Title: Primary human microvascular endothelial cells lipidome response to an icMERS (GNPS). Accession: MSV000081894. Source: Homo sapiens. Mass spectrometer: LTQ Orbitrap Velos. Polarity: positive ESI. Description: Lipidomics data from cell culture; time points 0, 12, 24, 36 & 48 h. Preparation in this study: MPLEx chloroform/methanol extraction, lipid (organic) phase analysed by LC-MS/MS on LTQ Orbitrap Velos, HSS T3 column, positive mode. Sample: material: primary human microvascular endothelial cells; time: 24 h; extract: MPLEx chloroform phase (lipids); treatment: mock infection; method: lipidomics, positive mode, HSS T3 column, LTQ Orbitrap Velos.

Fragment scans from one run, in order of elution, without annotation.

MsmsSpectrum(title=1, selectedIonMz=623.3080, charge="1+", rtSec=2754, mz=np.array([249.256, 267.233, 321.973, 371.011, 511.394, 563.630, 565.584, 567.307, 577.480, 587.658, 604.489, 605.640, 606.293, 615.053]), ab=np.array([3, 48, 30, 2, 4, 3, 3, 38, 2, 2, 10, 35, 100, 3]))

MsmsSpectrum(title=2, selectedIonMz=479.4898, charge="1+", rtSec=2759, mz=np.array([123.141, 140.109, 309.354, 381.454, 405.465, 406.440, 421.480, 423.285, 424.347, 433.474, 434.373, 461.483, 462.389]), ab=np.array([2, 100, 4, 2, 14, 2, 3, 13, 4, 67, 13, 60, 44]))

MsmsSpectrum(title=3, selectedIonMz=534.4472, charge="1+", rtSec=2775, mz=np.array([227.235, 280.303, 423.178, 434.342, 447.497, 458.660, 460.536, 474.516, 478.440, 479.366, 504.763, 516.511, 517.422, 518.532]), ab=np.array([13, 4, 4, 4, 3, 4, 4, 5, 5, 14, 5, 100, 34, 4]))

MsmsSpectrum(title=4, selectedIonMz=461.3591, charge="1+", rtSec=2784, mz=np.array([83.108, 99.092, 121.048, 141.103, 155.179, 191.079, 209.013, 289.192, 303.183, 307.179, 321.168, 405.307, 443.395, 444.466]), ab=np.array([14, 35, 17, 48, 32, 23, 27, 43, 25, 100, 90, 16, 56, 13]))

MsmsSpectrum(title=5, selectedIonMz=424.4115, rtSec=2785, mz=np.array([154.167, 268.313, 284.326, 326.292, 366.405, 368.313, 369.257, 378.451, 382.390, 388.442, 396.403, 406.415, 407.368, 424.416]), ab=np.array([28, 6, 10, 45, 6, 15, 19, 10, 15, 9, 12, 98, 66, 100]))

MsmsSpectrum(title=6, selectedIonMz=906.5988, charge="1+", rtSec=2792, mz=np.array([283.072, 400.249, 595.578, 600.262, 604.490, 605.795, 625.685, 647.638, 665.612, 718.936, 721.741, 746.559, 888.959, 889.785]), ab=np.array([27, 5, 4, 6, 5, 5, 12, 100, 5, 6, 7, 10, 28, 15]))

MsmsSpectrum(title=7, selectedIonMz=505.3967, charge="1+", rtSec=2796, mz=np.array([151.146, 153.097, 173.093, 195.224, 265.206, 414.424, 431.433, 445.404, 448.445, 449.452, 469.515, 473.457, 487.399, 488.341]), ab=np.array([4, 3, 4, 8, 3, 4, 7, 8, 6, 14, 5, 3, 100, 22]))

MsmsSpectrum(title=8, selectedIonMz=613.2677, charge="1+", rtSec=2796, mz=np.array([239.239, 340.002, 557.523, 594.573, 596.172]), ab=np.array([30, 17, 2, 5, 100]))

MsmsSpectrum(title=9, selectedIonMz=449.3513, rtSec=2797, mz=np.array([86.114, 99.091, 141.089, 142.138, 151.115, 289.126, 290.177, 291.174, 307.163, 308.212, 309.207, 391.388, 413.453, 431.397]), ab=np.array([14, 28, 96, 76, 9, 36, 89, 100, 12, 38, 44, 23, 9, 80]))

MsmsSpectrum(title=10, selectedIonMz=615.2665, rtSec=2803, mz=np.array([239.286, 240.270, 339.927, 341.178, 342.028, 559.446, 596.804, 598.164, 607.088]), ab=np.array([14, 4, 4, 4, 9, 3, 7, 100, 6]))

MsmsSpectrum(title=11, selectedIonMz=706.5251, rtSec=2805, mz=np.array([124.999, 184.072, 185.076, 186.077]), ab=np.array([3, 100, 25, 11]))

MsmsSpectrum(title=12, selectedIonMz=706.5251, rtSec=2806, mz=np.array([184.052, 185.040, 186.044, 688.674, 689.451]), ab=np.array([100, 28, 12, 3, 3]))

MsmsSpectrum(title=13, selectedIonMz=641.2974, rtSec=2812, mz=np.array([227.176, 267.237, 271.270, 328.404, 340.017, 341.309, 353.349, 529.356, 583.609, 585.429, 605.614, 622.657, 623.795, 624.479]), ab=np.array([3, 16, 2, 3, 6, 6, 3, 9, 6, 100, 2, 5, 22, 23]))

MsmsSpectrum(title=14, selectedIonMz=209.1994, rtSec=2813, mz=np.array([139.153, 148.996, 151.104, 153.189, 166.994, 190.165, 191.079]), ab=np.array([10, 86, 3, 3, 42, 5, 100]))

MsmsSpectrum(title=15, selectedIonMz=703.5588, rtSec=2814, mz=np.array([184.065, 185.042, 186.037, 684.588, 685.570]), ab=np.array([100, 30, 11, 4, 15]))

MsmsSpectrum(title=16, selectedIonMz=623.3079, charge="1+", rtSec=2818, mz=np.array([249.252, 267.237, 322.030, 511.313, 567.365, 604.055, 604.843, 605.715, 606.327]), ab=np.array([4, 56, 35, 5, 33, 4, 9, 23, 100]))

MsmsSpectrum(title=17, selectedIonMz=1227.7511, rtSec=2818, mz=np.array([536.613, 538.613, 606.601, 716.363, 862.798, 902.862, 1006.675, 1022.673, 1023.753, 1024.814, 1064.931, 1136.002, 1155.960, 1210.172]), ab=np.array([28, 83, 31, 33, 100, 31, 72, 33, 27, 60, 53, 42, 28, 79]))

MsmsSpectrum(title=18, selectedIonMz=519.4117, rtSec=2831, mz=np.array([123.130, 151.167, 251.293, 377.295, 407.273, 459.520, 461.380, 463.196, 473.681, 474.555, 475.506, 483.493, 501.489, 502.444]), ab=np.array([3, 7, 3, 3, 4, 4, 3, 24, 3, 3, 3, 9, 100, 4]))

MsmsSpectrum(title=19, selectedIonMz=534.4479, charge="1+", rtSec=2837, mz=np.array([310.351, 423.262, 447.475, 460.382, 474.531, 476.437, 478.460, 479.384, 498.527, 499.311, 502.523, 504.601, 516.517, 517.419]), ab=np.array([4, 5, 7, 6, 12, 11, 5, 16, 13, 7, 7, 5, 100, 39]))

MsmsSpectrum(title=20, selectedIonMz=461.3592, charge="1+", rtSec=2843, mz=np.array([83.115, 85.106, 99.114, 141.083, 149.012, 155.066, 167.104, 191.123, 209.084, 289.079, 303.118, 307.172, 321.201, 443.334]), ab=np.array([14, 55, 54, 100, 11, 53, 7, 6, 5, 92, 90, 88, 77, 9]))

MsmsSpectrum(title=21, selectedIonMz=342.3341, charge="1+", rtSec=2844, mz=np.array([282.314]), ab=np.array([100]))

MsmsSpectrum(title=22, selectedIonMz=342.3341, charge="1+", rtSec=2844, mz=np.array([282.318]), ab=np.array([100]))

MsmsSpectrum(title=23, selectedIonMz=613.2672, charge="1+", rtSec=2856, mz=np.array([239.254, 339.984, 594.917, 596.149]), ab=np.array([34, 13, 4, 100]))

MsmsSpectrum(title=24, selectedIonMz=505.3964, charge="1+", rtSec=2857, mz=np.array([123.140, 137.098, 221.107, 337.402, 403.424, 421.449, 431.452, 444.516, 447.464, 448.877, 449.810, 459.469, 487.457, 488.432]), ab=np.array([5, 4, 4, 5, 5, 7, 14, 5, 10, 3, 9, 14, 100, 15]))

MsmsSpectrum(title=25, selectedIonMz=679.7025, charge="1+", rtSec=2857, mz=np.array([123.116, 124.999, 140.142, 184.072, 185.076, 186.076, 283.261, 340.355, 423.318]), ab=np.array([3, 5, 3, 95, 18, 4, 3, 100, 2]))

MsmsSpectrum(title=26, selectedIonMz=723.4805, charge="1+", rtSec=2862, mz=np.array([123.116, 125.951, 146.981, 184.072, 185.076, 186.077, 277.098, 309.276, 362.247, 518.484, 540.471, 664.462, 689.979]), ab=np.array([2, 2, 12, 69, 16, 5, 2, 6, 3, 3, 100, 34, 2]))

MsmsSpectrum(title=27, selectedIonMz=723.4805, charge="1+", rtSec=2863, mz=np.array([184.070, 362.403, 363.356, 538.630, 540.592, 647.696, 649.426, 664.573, 665.603, 667.292, 704.952, 705.870, 706.685, 712.612]), ab=np.array([9, 4, 4, 10, 5, 3, 3, 100, 7, 2, 2, 11, 12, 2]))

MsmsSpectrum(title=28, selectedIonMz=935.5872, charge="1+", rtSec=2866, mz=np.array([281.210, 283.069, 285.133, 307.198, 309.330, 630.666, 653.594, 675.572, 676.594, 833.911, 848.586, 906.094, 917.817, 918.728]), ab=np.array([20, 39, 11, 11, 41, 15, 17, 100, 34, 12, 12, 72, 15, 17]))

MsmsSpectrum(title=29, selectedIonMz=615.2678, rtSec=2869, mz=np.array([239.263, 339.992, 341.043, 341.994, 597.000, 598.169]), ab=np.array([14, 3, 7, 8, 11, 100]))

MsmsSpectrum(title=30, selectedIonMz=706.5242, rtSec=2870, mz=np.array([184.072, 185.076, 186.077, 706.523]), ab=np.array([100, 26, 11, 4]))

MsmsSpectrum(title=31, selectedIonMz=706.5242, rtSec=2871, mz=np.array([184.045, 185.095, 186.033, 688.581]), ab=np.array([100, 27, 12, 3]))

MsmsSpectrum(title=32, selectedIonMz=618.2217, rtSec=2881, mz=np.array([321.056, 341.259, 506.420, 558.533, 559.408, 560.584, 571.695, 573.529, 581.577, 582.579, 583.623, 599.546, 600.562, 601.378]), ab=np.array([8, 15, 7, 14, 6, 12, 5, 8, 10, 7, 7, 74, 100, 25]))

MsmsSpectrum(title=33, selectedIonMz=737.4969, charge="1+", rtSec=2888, mz=np.array([184.073, 185.077, 199.169, 200.173, 227.199, 228.203, 255.231, 256.234, 283.262, 284.266]), ab=np.array([38, 4, 6, 2, 100, 47, 97, 50, 6, 4]))

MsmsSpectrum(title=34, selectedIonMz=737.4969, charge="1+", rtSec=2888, mz=np.array([184.044, 199.110, 227.174, 228.194, 255.234, 256.241, 283.332, 551.661, 552.587, 596.539, 661.574, 718.416, 719.727, 720.744]), ab=np.array([8, 4, 80, 20, 100, 30, 7, 3, 23, 16, 3, 3, 12, 7]))

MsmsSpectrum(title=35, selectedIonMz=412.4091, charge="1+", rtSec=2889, mz=np.array([123.080, 167.056, 191.232, 301.214, 342.270, 352.391, 356.438, 359.432, 366.400, 377.348, 380.408, 382.468, 394.410, 395.344]), ab=np.array([10, 13, 3, 7, 3, 5, 5, 9, 13, 92, 5, 4, 100, 64]))

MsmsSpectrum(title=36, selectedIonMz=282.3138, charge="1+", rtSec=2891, mz=np.array([137.183, 141.142, 142.185, 181.225, 184.211, 191.238, 207.226, 208.173, 212.216, 225.116, 254.227, 264.227, 265.276, 266.018]), ab=np.array([5, 4, 6, 2, 4, 5, 7, 10, 8, 3, 2, 14, 100, 4]))

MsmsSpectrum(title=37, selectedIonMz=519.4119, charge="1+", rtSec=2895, mz=np.array([123.142, 151.147, 351.271, 363.411, 407.224, 419.342, 431.530, 463.303, 473.418, 474.486, 475.523, 483.581, 501.508, 502.525]), ab=np.array([5, 6, 4, 4, 5, 9, 5, 58, 6, 5, 4, 9, 100, 8]))

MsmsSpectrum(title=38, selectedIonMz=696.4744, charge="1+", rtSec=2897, mz=np.array([584.397, 622.353, 639.513, 640.405, 648.452, 679.406]), ab=np.array([2, 2, 2, 18, 30, 100]))

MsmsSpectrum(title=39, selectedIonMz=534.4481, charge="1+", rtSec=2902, mz=np.array([227.236, 348.426, 422.652, 423.305, 447.434, 476.451, 478.444, 479.285, 488.555, 498.586, 499.368, 516.528, 517.430, 526.102]), ab=np.array([5, 4, 4, 6, 4, 13, 3, 69, 4, 10, 4, 100, 42, 13]))

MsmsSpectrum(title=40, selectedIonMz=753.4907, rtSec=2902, mz=np.array([121.100, 146.981, 155.135, 184.072, 185.076, 309.277, 547.467, 548.472, 569.451, 570.453, 647.417, 690.329, 693.444, 694.448]), ab=np.array([4, 86, 5, 100, 13, 7, 14, 29, 34, 91, 7, 5, 17, 58]))

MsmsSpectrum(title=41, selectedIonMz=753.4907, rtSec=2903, mz=np.array([184.113, 361.375, 379.365, 569.519, 570.551, 612.641, 693.467, 694.487, 695.620, 697.578, 706.473, 734.733, 735.645, 736.405]), ab=np.array([8, 4, 3, 6, 16, 7, 41, 100, 5, 2, 4, 4, 12, 11]))

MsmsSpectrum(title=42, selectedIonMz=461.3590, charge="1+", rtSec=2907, mz=np.array([85.099, 97.090, 99.110, 113.107, 141.120, 149.021, 155.121, 287.849, 289.105, 303.101, 307.142, 321.178, 443.322]), ab=np.array([34, 3, 38, 7, 76, 7, 55, 3, 100, 73, 29, 23, 3]))

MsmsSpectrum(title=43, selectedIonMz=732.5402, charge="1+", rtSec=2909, mz=np.array([184.061, 185.042, 186.094, 227.160, 255.209, 714.769, 715.572]), ab=np.array([100, 27, 10, 11, 14, 4, 21]))

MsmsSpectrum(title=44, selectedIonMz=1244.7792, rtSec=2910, mz=np.array([415.411, 716.672, 782.538, 877.735, 953.828, 1037.875, 1077.155, 1084.351, 1087.030, 1101.851, 1102.975, 1106.991, 1213.659, 1227.050]), ab=np.array([27, 19, 20, 24, 100, 39, 40, 37, 53, 45, 38, 42, 34, 69]))

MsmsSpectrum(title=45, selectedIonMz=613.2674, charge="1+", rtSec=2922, mz=np.array([239.232, 340.126, 594.499, 595.572, 596.263]), ab=np.array([41, 17, 3, 18, 100]))

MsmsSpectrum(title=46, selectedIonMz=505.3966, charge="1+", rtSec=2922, mz=np.array([237.230, 257.851, 265.322, 293.367, 296.329, 375.213, 392.805, 431.525, 447.413, 448.549, 449.290, 459.535, 469.514, 487.436]), ab=np.array([5, 4, 4, 4, 7, 6, 5, 8, 7, 9, 28, 18, 6, 100]))

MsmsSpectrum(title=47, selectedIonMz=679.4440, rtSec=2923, mz=np.array([340.377, 551.289, 567.311, 607.369, 623.371, 624.063]), ab=np.array([10, 2, 14, 5, 100, 3]))

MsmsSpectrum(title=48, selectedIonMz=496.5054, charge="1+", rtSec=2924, mz=np.array([422.516, 439.408, 440.258, 441.258, 451.538, 461.521, 478.478, 479.449, 480.559, 496.499]), ab=np.array([2, 3, 11, 3, 2, 4, 32, 100, 2, 57]))

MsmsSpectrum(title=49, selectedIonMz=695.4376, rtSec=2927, mz=np.array([184.072, 185.076, 186.077, 221.152, 363.170, 419.232, 471.190, 527.252, 535.295, 583.315, 591.356, 639.377, 647.416, 695.438]), ab=np.array([58, 19, 15, 26, 41, 27, 17, 50, 11, 97, 15, 100, 10, 32]))

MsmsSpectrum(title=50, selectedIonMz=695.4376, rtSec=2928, mz=np.array([363.196, 419.244, 475.281, 565.387, 583.375, 621.427, 639.427, 647.511, 677.508]), ab=np.array([2, 7, 8, 3, 10, 5, 100, 67, 6]))

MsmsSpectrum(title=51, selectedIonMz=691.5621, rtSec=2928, mz=np.array([184.072, 185.076, 186.077]), ab=np.array([100, 28, 12]))

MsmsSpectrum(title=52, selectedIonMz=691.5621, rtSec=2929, mz=np.array([184.021, 185.037, 186.070, 635.472, 673.615]), ab=np.array([100, 32, 14, 3, 19]))

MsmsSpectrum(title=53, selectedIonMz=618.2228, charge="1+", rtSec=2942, mz=np.array([341.299, 503.654, 506.525, 555.431, 557.564, 558.621, 559.569, 560.503, 561.457, 573.236, 581.736, 599.631, 600.611, 601.510]), ab=np.array([11, 9, 7, 7, 8, 20, 16, 19, 7, 16, 10, 100, 89, 19]))

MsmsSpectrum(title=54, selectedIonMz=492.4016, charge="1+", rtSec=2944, mz=np.array([256.308, 418.442, 436.237, 437.200, 447.307, 474.463, 475.426]), ab=np.array([5, 2, 2, 12, 100, 25, 4]))

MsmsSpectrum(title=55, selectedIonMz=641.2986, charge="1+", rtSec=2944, mz=np.array([95.084, 105.069, 109.101, 161.158, 168.015, 278.238, 283.262, 291.690, 340.004, 377.851, 473.279, 529.341, 585.403, 609.581]), ab=np.array([8, 4, 7, 4, 4, 4, 4, 5, 6, 4, 36, 100, 40, 4]))

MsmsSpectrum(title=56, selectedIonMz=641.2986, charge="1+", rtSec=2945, mz=np.array([267.258, 283.127, 340.048, 341.295, 355.292, 529.410, 557.538, 567.357, 583.622, 584.428, 585.434, 605.556, 623.548, 624.339]), ab=np.array([19, 3, 6, 4, 4, 6, 5, 3, 4, 5, 100, 5, 47, 33]))

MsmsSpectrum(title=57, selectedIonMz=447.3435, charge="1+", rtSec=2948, mz=np.array([99.131, 141.130, 149.003, 287.876, 289.117, 307.201, 429.371]), ab=np.array([17, 81, 7, 2, 100, 26, 2]))

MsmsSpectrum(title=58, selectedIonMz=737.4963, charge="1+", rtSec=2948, mz=np.array([184.071, 283.310, 309.342, 482.468, 483.389, 552.558, 595.575, 596.562, 639.649, 661.649, 678.577, 679.548, 719.692, 720.505]), ab=np.array([27, 14, 9, 21, 21, 100, 9, 90, 8, 19, 28, 8, 24, 13]))

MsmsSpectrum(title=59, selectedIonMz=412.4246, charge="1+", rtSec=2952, mz=np.array([113.089, 167.137, 300.370, 301.203, 338.405, 342.345, 355.289, 356.424, 366.388, 377.353, 382.383, 384.441, 394.422, 395.391]), ab=np.array([3, 3, 4, 5, 7, 6, 2, 7, 4, 20, 2, 3, 100, 29]))

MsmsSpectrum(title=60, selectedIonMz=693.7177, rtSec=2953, mz=np.array([184.051, 185.045, 227.134, 228.198, 255.215, 256.244, 340.381, 354.357, 355.015, 569.507, 637.455, 675.586]), ab=np.array([100, 18, 6, 5, 8, 6, 17, 82, 3, 3, 2, 3]))

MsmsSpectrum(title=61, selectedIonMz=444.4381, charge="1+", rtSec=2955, mz=np.array([97.058, 99.126, 109.107, 113.145, 115.011, 141.185, 191.109, 192.064, 388.462, 409.391, 426.419, 427.283, 429.044, 444.442]), ab=np.array([14, 6, 6, 8, 100, 6, 10, 7, 9, 10, 17, 17, 18, 89]))

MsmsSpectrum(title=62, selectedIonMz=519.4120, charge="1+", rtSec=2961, mz=np.array([123.091, 151.149, 377.346, 417.407, 432.448, 459.482, 461.463, 462.665, 463.314, 473.403, 475.547, 483.488, 501.446, 502.291]), ab=np.array([4, 6, 2, 3, 4, 5, 5, 3, 9, 5, 3, 6, 100, 7]))

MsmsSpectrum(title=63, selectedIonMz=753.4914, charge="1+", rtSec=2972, mz=np.array([146.981, 184.072, 185.076, 547.468, 548.472, 569.453, 570.454, 647.413, 648.423, 649.426, 657.297, 694.446]), ab=np.array([31, 100, 8, 6, 8, 12, 22, 3, 4, 17, 2, 5]))

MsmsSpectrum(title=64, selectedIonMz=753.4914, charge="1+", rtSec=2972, mz=np.array([184.015, 392.254, 569.474, 570.488, 612.579, 649.542, 680.471, 693.453, 694.457, 695.514, 706.542, 707.454, 735.617, 736.527]), ab=np.array([24, 4, 8, 18, 4, 6, 5, 61, 100, 7, 11, 54, 13, 5]))

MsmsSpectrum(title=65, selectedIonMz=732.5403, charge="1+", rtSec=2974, mz=np.array([184.073, 185.054, 186.042, 714.800, 715.682]), ab=np.array([100, 28, 12, 3, 5]))

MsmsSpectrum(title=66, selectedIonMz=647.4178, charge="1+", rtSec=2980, mz=np.array([423.223, 479.284, 480.254, 535.331, 536.378, 591.421, 592.397, 629.665]), ab=np.array([3, 12, 4, 23, 4, 100, 2, 5]))

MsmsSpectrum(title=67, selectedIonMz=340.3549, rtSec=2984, mz=np.array([324.985, 340.356]), ab=np.array([5, 100]))

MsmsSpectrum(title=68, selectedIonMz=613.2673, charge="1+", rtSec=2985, mz=np.array([239.174, 327.353, 339.968, 442.371, 452.485, 453.446, 482.462, 556.635, 557.424, 566.502, 593.774, 594.598, 595.553, 596.196]), ab=np.array([41, 6, 21, 4, 3, 2, 7, 4, 9, 3, 3, 37, 41, 100]))

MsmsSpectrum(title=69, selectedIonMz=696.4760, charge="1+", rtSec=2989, mz=np.array([221.152, 363.169, 364.173, 472.194, 511.259, 527.253, 528.256, 536.298, 567.320, 583.316, 584.319, 592.360, 640.381, 648.423]), ab=np.array([14, 32, 27, 16, 15, 42, 98, 34, 18, 23, 100, 36, 55, 21]))

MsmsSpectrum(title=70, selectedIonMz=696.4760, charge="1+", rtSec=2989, mz=np.array([584.294, 633.436, 639.498, 640.389, 648.444, 679.406, 680.155]), ab=np.array([6, 3, 8, 53, 22, 100, 3]))

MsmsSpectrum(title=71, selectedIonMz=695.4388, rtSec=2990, mz=np.array([419.230, 475.283, 565.330, 583.341, 621.401, 639.425, 647.448, 677.470]), ab=np.array([4, 6, 2, 13, 3, 100, 40, 4]))

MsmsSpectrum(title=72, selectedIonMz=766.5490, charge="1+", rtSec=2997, mz=np.array([184.076, 375.317, 392.428, 413.397, 503.535, 514.593, 581.628, 625.663, 679.535, 707.571, 708.732, 720.676, 748.630, 749.632]), ab=np.array([9, 15, 5, 5, 6, 5, 23, 100, 68, 8, 6, 5, 31, 43]))

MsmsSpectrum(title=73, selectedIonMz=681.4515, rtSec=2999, mz=np.array([440.204, 494.251, 495.254, 496.266, 497.269, 512.261, 513.264, 549.308, 550.313, 551.316, 569.327, 606.375, 607.378, 663.441]), ab=np.array([8, 22, 32, 11, 15, 17, 23, 7, 41, 100, 13, 16, 77, 22]))

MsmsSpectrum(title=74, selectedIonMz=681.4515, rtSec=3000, mz=np.array([553.362, 568.373, 569.332, 607.407, 608.413, 609.427, 623.778, 624.469, 625.425, 663.462]), ab=np.array([2, 4, 9, 6, 2, 7, 2, 18, 86, 100]))

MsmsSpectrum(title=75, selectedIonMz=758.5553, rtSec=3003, mz=np.array([184.062, 185.070, 186.068, 740.785]), ab=np.array([100, 29, 11, 3]))

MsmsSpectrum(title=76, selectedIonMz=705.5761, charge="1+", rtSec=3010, mz=np.array([124.999, 184.072, 185.076, 186.076]), ab=np.array([3, 100, 27, 10]))

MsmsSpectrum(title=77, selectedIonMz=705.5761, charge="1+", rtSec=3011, mz=np.array([184.067, 185.035, 186.023, 686.593, 687.554]), ab=np.array([100, 28, 11, 3, 15]))

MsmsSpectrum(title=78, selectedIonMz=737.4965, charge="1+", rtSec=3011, mz=np.array([142.855, 166.816, 184.072, 185.077, 223.933, 253.809, 362.009, 380.307, 421.357, 465.471, 516.370, 599.405, 661.443]), ab=np.array([7, 6, 100, 13, 5, 6, 5, 6, 6, 8, 5, 5, 11]))

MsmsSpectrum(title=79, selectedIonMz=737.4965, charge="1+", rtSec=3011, mz=np.array([184.048, 422.207, 483.430, 551.630, 552.534, 596.567, 639.462, 661.688, 678.621, 679.527, 702.554, 719.554, 720.435, 728.131]), ab=np.array([21, 5, 6, 9, 100, 4, 5, 9, 15, 58, 7, 19, 19, 5]))

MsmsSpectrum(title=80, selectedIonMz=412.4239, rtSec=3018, mz=np.array([282.335, 300.326, 301.178, 326.379, 351.357, 352.351, 354.420, 356.384, 367.417, 370.397, 384.423, 394.389, 395.404, 412.425]), ab=np.array([3, 36, 8, 2, 4, 4, 2, 5, 3, 5, 3, 100, 13, 56]))

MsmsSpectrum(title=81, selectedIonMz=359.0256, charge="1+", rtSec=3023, mz=np.array([108.934, 121.101, 149.130, 163.147, 191.179, 265.025, 300.342]), ab=np.array([37, 64, 64, 54, 99, 100, 55]))

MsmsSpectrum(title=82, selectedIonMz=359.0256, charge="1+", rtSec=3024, mz=np.array([121.139, 151.009, 165.159, 205.253, 233.173, 251.266, 257.289, 269.284, 289.235, 303.345, 315.264, 325.345, 340.216, 343.127]), ab=np.array([41, 24, 29, 100, 82, 34, 52, 32, 24, 80, 24, 48, 34, 48]))

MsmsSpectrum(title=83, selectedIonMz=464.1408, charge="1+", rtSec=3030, mz=np.array([116.910, 127.072, 147.065, 149.044, 151.040, 239.196, 326.980, 341.015, 342.014, 343.013, 351.321, 359.029, 360.027, 361.025]), ab=np.array([10, 11, 15, 36, 14, 27, 13, 18, 14, 100, 45, 17, 9, 62]))

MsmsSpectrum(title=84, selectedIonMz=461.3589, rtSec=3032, mz=np.array([99.121, 123.057, 141.090, 149.133, 155.122, 195.243, 289.105, 303.204, 307.264, 321.263, 443.506, 445.128]), ab=np.array([37, 2, 66, 13, 62, 8, 100, 66, 43, 27, 5, 71]))

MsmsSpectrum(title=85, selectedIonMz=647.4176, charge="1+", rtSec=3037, mz=np.array([423.171, 479.232, 535.294, 591.357, 647.419]), ab=np.array([1, 6, 34, 47, 100]))

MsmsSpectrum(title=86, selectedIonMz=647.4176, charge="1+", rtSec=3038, mz=np.array([479.250, 535.345, 591.407, 592.055]), ab=np.array([2, 11, 100, 3]))

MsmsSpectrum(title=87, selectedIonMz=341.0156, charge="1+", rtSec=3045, mz=np.array([91.057, 324.985, 326.964, 341.016]), ab=np.array([1, 20, 1, 100]))

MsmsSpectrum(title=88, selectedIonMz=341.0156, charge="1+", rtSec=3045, mz=np.array([109.132, 137.149, 267.279, 285.337, 299.326, 325.035, 326.066, 326.949]), ab=np.array([7, 2, 3, 9, 2, 100, 45, 5]))

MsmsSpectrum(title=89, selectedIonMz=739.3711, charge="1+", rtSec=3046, mz=np.array([184.038, 365.392, 597.531, 598.497, 648.546, 720.645, 722.279]), ab=np.array([12, 2, 3, 26, 5, 3, 100]))

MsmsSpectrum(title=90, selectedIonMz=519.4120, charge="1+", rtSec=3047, mz=np.array([123.140, 151.187, 309.313, 349.381, 355.391, 377.344, 435.365, 461.429, 463.360, 473.377, 474.442, 483.492, 484.541, 501.464]), ab=np.array([3, 7, 3, 4, 4, 3, 4, 5, 17, 3, 4, 5, 3, 100]))

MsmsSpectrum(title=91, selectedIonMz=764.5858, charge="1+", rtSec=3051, mz=np.array([184.062, 577.529, 578.601, 579.597, 623.598, 705.908, 706.619, 746.660]), ab=np.array([26, 7, 10, 100, 49, 5, 82, 3]))
